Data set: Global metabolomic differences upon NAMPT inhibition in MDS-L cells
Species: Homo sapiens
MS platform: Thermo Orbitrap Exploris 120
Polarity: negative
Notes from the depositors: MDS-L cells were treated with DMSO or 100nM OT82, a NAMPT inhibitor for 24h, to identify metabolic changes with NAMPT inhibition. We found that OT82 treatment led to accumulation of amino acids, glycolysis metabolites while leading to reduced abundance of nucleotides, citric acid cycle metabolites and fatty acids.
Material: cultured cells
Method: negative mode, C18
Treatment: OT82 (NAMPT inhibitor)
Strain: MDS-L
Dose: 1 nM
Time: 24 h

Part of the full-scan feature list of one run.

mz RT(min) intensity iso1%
130.931 3.12 4.0e4 -
395.293 3.12 3.6e4 -
180.957 3.12 3.5e4 -
297.244 3.12 3.2e4 -
73.030 3.12 3.0e4 -
99.926 3.12 3.5e5 -
156.945 3.12 3.2e5 -
196.029 3.12 5.6e4 -
171.832 3.12 5.4e4 -
392.317 3.12 5.2e4 -
339.207 3.12 4.7e4 -
487.268 3.12 4.7e4 -
885.546 3.12 4.7e4 -
71.014 3.12 4.4e4 -
168.034 3.12 3.9e4 -
202.958 3.12 3.7e4 -
145.039 3.12 3.7e4 -
134.047 3.12 3.5e4 -
117.019 3.12 3.4e4 -
116.951 3.12 3.4e4 -
306.201 3.12 3.4e4 -
317.124 3.12 3.1e4 -
160.868 3.13 6.8e4 -
85.004 3.13 5.8e4 -
141.924 3.13 4.1e4 -
129.976 3.13 3.6e4 -
69.009 3.13 5.2e4 -
611.329 3.14 4.4e4 -
248.973 3.14 3.7e4 -
779.571 3.14 2.9e4 -
818.592 3.14 6.8e4 -
857.518 3.14 6.6e4 -
654.441 3.14 4.7e4 -
116.893 3.14 4.2e4 -
144.923 3.14 3.6e4 -
211.061 3.14 3.4e4 -
121.030 3.14 1.2e5 -
201.113 3.14 5.4e4 -
80.002 3.14 4.9e4 -
243.124 3.14 4.6e4 -
468.282 3.14 4.3e4 -
155.071 3.14 3.5e4 -
68.014 3.15 5.2e4 -
459.351 3.15 4.3e4 -
99.045 3.15 4.2e4 -
136.991 3.15 4.1e4 -
95.952 3.15 4.0e4 -
215.129 3.15 3.9e4 -
367.215 3.15 3.6e4 -
116.896 3.15 3.5e4 -
83.025 3.15 3.6e5 -
149.945 3.15 3.6e4 -
87.045 3.15 3.5e4 -
819.595 3.15 3.4e4 -
116.952 3.15 3.3e4 -
521.387 3.15 3.1e4 -
354.204 3.16 4.4e4 -
417.322 3.16 4.4e4 -
207.106 3.16 4.1e4 -
163.912 3.16 3.3e4 -
227.129 3.16 3.1e4 -
212.911 3.16 2.9e4 -
121.030 3.17 1.1e5 -
116.964 3.17 4.2e4 -
207.012 3.17 4.1e4 -
393.278 3.17 3.7e4 -
185.045 3.17 4.0e4 -
116.906 3.17 3.7e4 -
118.918 3.17 3.5e4 -
202.906 3.17 3.5e4 -
515.282 3.17 3.4e4 -
136.899 3.17 2.9e4 -
122.024 3.18 3.7e4 -
513.355 3.19 4.8e4 -
165.041 3.19 1.7e5 -
535.413 3.19 8.9e4 -
314.078 3.19 8.5e4 -
307.264 3.19 8.3e4 -
429.213 3.19 7.2e4 -
212.979 3.19 6.5e4 -
163.040 3.19 5.7e4 -
297.047 3.19 5.2e4 -
177.913 3.19 4.9e4 -
551.363 3.19 4.5e4 -
223.028 3.19 4.2e4 -
397.254 3.19 4.0e4 -
315.076 3.19 3.9e4 -
538.388 3.19 3.9e4 -
677.449 3.19 3.8e4 -
612.385 3.19 3.0e4 -
466.310 3.19 2.9e4 -
183.066 3.19 2.8e4 -
645.130 3.19 2.2e5 58
864.569 3.19 1.5e5 34
91.022 3.19 9.1e4 -
366.222 3.19 6.9e4 -
596.348 3.19 6.1e4 -
792.576 3.19 4.5e4 -
680.478 3.19 4.3e4 -
243.160 3.19 4.0e4 -
760.511 3.19 3.2e4 -
513.366 3.19 3.2e4 -
313.079 3.20 3.7e5 -
473.385 3.20 2.1e5 -
239.060 3.20 1.2e5 -
672.149 3.20 5.0e4 -
307.195 3.20 4.3e4 -
571.326 3.20 4.2e4 -
596.526 3.20 4.2e4 -
331.140 3.20 4.1e4 -
673.150 3.20 4.0e4 -
671.298 3.20 4.0e4 -
253.217 3.20 3.8e4 -
189.077 3.20 3.6e4 -
317.124 3.20 3.5e4 -
121.039 3.20 3.4e4 -
231.051 3.20 4.8e4 -
171.832 3.20 4.7e4 -
157.872 3.20 4.3e4 -
128.933 3.20 4.0e4 -
229.144 3.20 3.2e4 -
257.067 3.21 3.2e4 -
223.020 3.21 5.5e4 -
561.438 3.22 5.2e4 -
117.020 3.22 3.0e4 -
285.207 3.22 2.8e4 -
863.565 3.22 2.9e5 -
701.594 3.22 1.2e5 46
159.919 3.22 5.6e4 -
128.942 3.22 3.6e4 -
113.061 3.22 3.5e4 -
317.161 3.22 3.5e4 -
687.578 3.22 3.4e4 -
166.023 3.22 3.0e4 -
82.029 3.22 3.0e4 -
137.987 3.23 4.8e4 -
202.906 3.23 4.2e4 -
122.976 3.23 4.1e4 -
136.991 3.23 4.0e4 -
181.018 3.23 3.9e4 -
134.047 3.23 3.5e4 -
171.030 3.23 3.4e4 -
417.211 3.23 3.3e4 -
201.040 3.23 3.3e4 -
538.377 3.23 3.2e4 -
73.030 3.23 3.0e4 -
233.103 3.23 2.9e4 -
99.926 3.23 3.0e5 -
600.547 3.23 4.8e4 -
157.872 3.23 4.0e4 -
759.509 3.23 3.5e4 -
181.014 3.23 3.4e4 -
345.028 3.23 3.4e4 -
243.160 3.23 3.2e4 -
184.916 3.23 3.9e4 -
285.098 3.23 3.7e4 -
348.203 3.23 3.3e4 -
96.020 3.23 3.1e4 -
403.289 3.23 2.8e4 -
116.964 3.24 3.7e4 -
168.034 3.24 3.7e4 -
889.580 3.24 3.0e4 -
599.544 3.25 9.9e4 -
611.329 3.25 4.4e4 -
369.259 3.25 4.2e4 -
301.129 3.25 4.1e4 -
487.268 3.25 3.7e4 -
351.252 3.25 3.6e4 -
241.996 3.25 3.4e4 -
247.082 3.25 3.4e4 -
173.829 3.25 3.1e4 -
468.281 3.25 3.0e4 -
395.293 3.25 2.8e4 -
315.145 3.25 2.8e4 -
95.952 3.25 4.7e4 -
116.952 3.25 3.7e4 -
571.326 3.25 3.4e4 -
535.403 3.26 7.0e4 -
158.912 3.26 4.8e4 -
297.244 3.26 3.8e4 -
121.944 3.26 7.1e4 -
373.297 3.26 3.2e4 -
317.779 3.26 2.9e4 -
163.912 3.27 3.7e4 -
445.239 3.27 3.2e4 -
172.958 3.27 3.5e4 -
171.832 3.28 5.6e4 -
185.045 3.28 3.6e4 -
145.039 3.28 3.4e4 -
850.490 3.28 2.9e4 -
417.322 3.28 3.2e5 21
392.317 3.28 4.8e4 -
217.108 3.28 3.8e4 -
221.800 3.28 3.5e4 -
79.018 3.28 3.2e4 -
143.108 3.28 2.9e4 -
393.278 3.28 1.5e5 38
403.307 3.29 6.2e4 -
367.270 3.29 5.5e4 -
227.015 3.29 4.2e4 -
122.976 3.29 3.7e4 -
301.129 3.29 3.6e4 -
161.936 3.29 3.4e4 -
275.114 3.29 3.2e4 -
221.082 3.29 5.7e4 -
678.553 3.29 5.6e4 -
199.851 3.29 3.5e4 -
175.887 3.29 3.4e4 -
233.103 3.29 3.2e4 -
315.109 3.29 3.0e4 -
116.944 3.30 4.2e4 -
143.991 3.31 1.4e5 -
96.020 3.31 3.9e4 -
129.976 3.31 3.2e4 -
333.280 3.31 7.5e4 -
731.436 3.31 3.6e4 -
885.544 3.31 3.5e4 -
121.030 3.32 9.4e4 -
116.952 3.32 5.7e4 -
116.904 3.32 3.7e4 -
473.283 3.32 3.3e4 -
100.934 3.32 1.8e5 -
163.040 3.32 6.0e4 -
116.907 3.32 4.1e4 -
680.478 3.32 4.1e4 -
185.045 3.32 4.0e4 -
138.890 3.32 4.0e4 -
116.894 3.32 3.8e4 -
116.908 3.32 3.4e4 -
83.050 3.32 3.0e4 -
116.951 3.32 2.9e4 -
599.544 3.32 9.7e4 48
351.252 3.32 6.5e4 -
570.331 3.32 4.9e4 -
365.236 3.32 4.6e4 -
536.406 3.32 4.0e4 -
211.988 3.32 3.3e4 -
73.030 3.32 3.1e4 -
297.243 3.32 2.9e4 -
469.283 3.32 2.9e4 -
115.004 3.33 4.3e4 -
759.509 3.33 3.8e4 -
303.109 3.33 3.6e4 -
345.028 3.33 3.5e4 -
203.092 3.33 3.1e4 -
653.459 3.33 6.2e4 -
271.082 3.33 3.8e4 -
130.957 3.33 3.7e4 -
760.512 3.33 3.0e4 -
199.098 3.34 5.4e4 -
96.009 3.34 4.9e4 -
145.027 3.34 4.1e4 -
257.176 3.34 3.4e4 -
618.485 3.34 4.1e4 -
202.970 3.34 3.1e4 -
215.051 3.34 3.0e4 -
417.211 3.35 3.4e4 -
227.056 3.35 3.2e4 -
248.973 3.35 3.1e4 -
68.002 3.35 3.7e4 -
538.377 3.35 2.9e4 -
237.099 3.36 4.4e4 -
307.158 3.36 4.1e4 -
115.950 3.36 4.4e4 -
185.045 3.36 3.1e4 -
211.060 3.36 3.1e4 -
113.061 3.37 5.3e4 -
156.945 3.37 3.6e5 -
369.259 3.37 4.3e4 -
411.094 3.37 3.5e4 -
175.887 3.37 3.4e4 -
679.317 3.37 3.1e4 -
345.155 3.37 2.8e4 -
171.832 3.37 4.4e4 -
169.051 3.37 3.4e4 -
261.098 3.37 3.0e4 -
158.912 3.38 4.2e4 -
173.118 3.38 3.4e4 -
163.040 3.38 5.3e4 -
680.478 3.38 3.3e4 -
315.109 3.38 3.2e4 -
279.127 3.38 2.9e4 -
513.355 3.39 3.4e4 -
295.264 3.39 1.8e5 24
116.947 3.39 4.5e4 -
199.851 3.39 4.3e4 -
116.942 3.39 3.6e4 -
227.129 3.39 3.5e4 -
289.129 3.39 3.2e4 -
236.817 3.39 3.0e4 -
145.027 3.40 4.5e4 -
83.050 3.40 3.2e4 -
155.035 3.40 3.1e4 -
215.129 3.40 3.1e4 -
87.020 3.40 2.9e4 -
116.963 3.40 2.8e4 -
654.461 3.40 3.4e4 -
551.362 3.40 3.0e4 -
468.290 3.40 2.8e4 -
83.025 3.41 1.1e5 -
157.872 3.41 4.0e4 -
459.327 3.41 3.9e4 -
155.071 3.41 3.2e4 -
104.954 3.41 3.1e4 -
144.923 3.41 2.9e4 -
163.040 3.41 6.5e4 -
306.197 3.41 3.2e4 -
279.164 3.42 5.1e4 -
118.918 3.42 4.5e4 -
759.508 3.42 3.5e4 -
399.975 3.43 4.5e4 -
755.527 3.43 2.9e4 -
217.108 3.43 3.3e4 -
141.924 3.44 4.7e4 -
248.973 3.44 4.3e4 -
392.317 3.44 4.2e4 -
79.018 3.44 3.8e4 -
75.009 3.44 3.6e4 -
96.009 3.44 3.3e4 -
136.893 3.44 5.2e4 -
122.976 3.44 4.4e4 -
745.502 3.45 7.6e4 -
655.456 3.45 4.0e4 -
239.060 3.45 3.7e4 -
513.365 3.45 3.5e4 -
222.121 3.45 3.5e4 -
116.905 3.45 3.5e4 -
342.173 3.45 2.9e4 -
158.912 3.45 4.6e4 -
321.211 3.45 3.8e4 -
115.004 3.46 4.7e4 -
97.931 3.46 4.4e4 -
207.012 3.46 4.4e4 -
116.908 3.46 3.8e4 -
169.087 3.46 3.4e4 -
179.056 3.46 3.3e4 -
590.339 3.46 3.3e4 -
403.289 3.46 2.9e4 -
249.153 3.46 2.9e4 -
120.032 3.47 1.5e5 -
116.964 3.47 4.2e4 -
162.866 3.47 4.0e4 -
719.487 3.47 3.9e4 -
138.890 3.47 3.7e4 -
137.987 3.47 3.0e4 -
539.326 3.47 2.9e4 -
171.030 3.47 3.9e4 -
377.267 3.47 3.3e4 -
331.140 3.47 3.0e4 -
211.988 3.47 2.8e4 -
517.394 3.48 4.2e4 -
750.544 3.48 3.5e4 -
295.264 3.48 4.1e5 32
94.925 3.49 9.2e4 -
66.018 3.49 5.1e4 -
288.778 3.49 4.4e4 -
128.933 3.49 4.3e4 -
129.976 3.49 3.6e4 -
301.129 3.49 3.6e4 -
99.926 3.49 3.8e5 -
201.906 3.49 2.9e5 -
118.016 3.49 8.1e4 -
212.979 3.49 4.6e4 -
95.952 3.49 4.5e4 -
625.559 3.49 4.1e4 -
116.893 3.49 4.0e4 -
116.951 3.49 3.9e4 -
626.563 3.49 3.5e4 -
113.061 3.49 3.4e4 -
163.912 3.50 4.3e4 -
137.024 3.50 4.0e4 -
315.145 3.50 3.8e4 -
417.211 3.50 3.0e4 -
116.972 3.50 1.4e5 -
113.989 3.50 5.5e4 -
99.045 3.50 5.0e4 -
157.872 3.50 3.2e4 -
257.067 3.50 2.9e4 -
83.025 3.50 1.1e5 -
677.550 3.50 1.1e5 -
171.832 3.50 4.5e4 -
71.014 3.50 3.4e4 -
425.110 3.50 3.4e4 -
889.580 3.50 3.1e4 -
385.311 3.50 3.0e4 -
348.203 3.50 2.9e4 -
289.093 3.50 2.9e4 -
369.301 3.51 7.2e4 -
241.996 3.51 4.5e4 -
98.025 3.51 4.4e4 -
411.094 3.51 3.7e4 -
116.902 3.51 3.1e4 -
720.496 3.51 3.0e4 -
513.355 3.52 4.4e4 -
487.268 3.52 3.2e4 -
143.991 3.52 1.2e5 -
367.215 3.53 4.3e4 -
237.099 3.53 4.0e4 -
211.988 3.53 3.1e4 -
227.129 3.53 2.9e4 -
